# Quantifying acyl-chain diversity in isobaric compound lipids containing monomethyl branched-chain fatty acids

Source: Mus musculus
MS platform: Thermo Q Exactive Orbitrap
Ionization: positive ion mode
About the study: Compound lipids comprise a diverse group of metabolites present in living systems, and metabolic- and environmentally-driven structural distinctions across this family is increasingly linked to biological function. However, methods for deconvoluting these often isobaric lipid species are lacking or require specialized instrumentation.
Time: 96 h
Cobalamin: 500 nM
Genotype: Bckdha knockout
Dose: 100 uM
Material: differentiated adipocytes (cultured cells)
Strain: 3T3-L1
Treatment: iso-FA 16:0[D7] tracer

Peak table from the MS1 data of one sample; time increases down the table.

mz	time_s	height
605.549	1223	8.3e5
809.651	1223	6.5e5
816.551	1223	5.5e5
783.603	1223	4.9e5
438.348	1223	4.9e5
836.616	1224	2.2e6
812.516	1224	3.7e5
750.619	1224	3.2e5
800.615	1225	1.1e6
665.584	1225	8.3e5
610.504	1225	3.9e5
670.539	1225	3.4e5
740.556	1226	2.3e6
838.630	1226	1.1e6
834.598	1227	1.6e6
776.606	1227	1.5e6
796.579	1227	1.4e6
820.620	1227	6.2e5
798.670	1227	4.9e5
766.572	1227	1.8e6
766.534	1227	7.9e5
792.587	1227	6.6e5
761.618	1227	6.4e5
540.534	1229	1.5e6
819.660	1230	1.8e6
782.605	1230	3.1e5
794.605	1231	3.2e6
778.573	1231	1.7e6
745.621	1231	4.2e5
770.509	1231	4.1e5
816.587	1231	4.1e5
683.571	1231	3.3e5
756.552	1232	7.9e5
282.279	1233	3.2e6
596.609	1233	3.0e6
768.587	1233	2.5e6
748.524	1233	2.4e6
774.542	1233	1.7e6
798.540	1233	5.0e5
595.588	1233	4.6e5
1074.063	1233	4.0e5
585.523	1233	3.4e5
631.564	1233	3.2e5
598.504	1234	1.9e6
581.572	1234	1.2e6
281.295	1234	9.2e5
1096.045	1234	7.5e5
742.570	1234	7.1e5
575.490	1234	5.2e5
731.569	1234	5.2e5
652.551	1234	1.4e6
759.602	1235	2.2e6
658.540	1235	1.1e6
666.566	1235	4.9e5
663.495	1235	4.5e5
680.582	1235	3.5e5
629.475	1236	9.5e5
785.618	1236	5.1e5
781.586	1236	4.9e5
807.601	1237	5.1e5
774.631	1237	3.5e5
838.631	1238	3.4e6
794.568	1238	1.5e6
515.412	1238	1.4e6
768.637	1238	1.1e6
570.508	1238	8.3e5
860.614	1238	6.4e5
530.515	1238	6.0e5
634.540	1238	5.0e5
735.660	1238	4.8e5
715.548	1238	3.3e5
822.752	1238	3.3e5
796.621	1239	2.0e6
817.642	1239	1.5e6
532.439	1239	9.3e5
711.597	1239	7.6e5
560.470	1239	5.6e5
792.552	1239	5.6e5
537.395	1239	4.5e5
568.566	1240	2.4e6
641.584	1240	3.6e5
736.608	1240	2.4e6
741.563	1240	9.3e5
732.553	1240	9.3e5
465.357	1240	6.8e5
764.640	1240	6.5e5
422.326	1240	4.9e5
732.589	1240	4.0e5
556.531	1241	3.1e6
770.570	1241	3.0e6
320.317	1241	1.5e6
311.257	1241	1.4e6
612.497	1241	9.0e5
619.600	1241	5.8e5
676.527	1241	5.3e5
574.541	1241	5.0e5
667.599	1241	4.7e5
986.802	1241	3.2e5
724.525	1242	1.8e6
777.613	1243	1.3e6
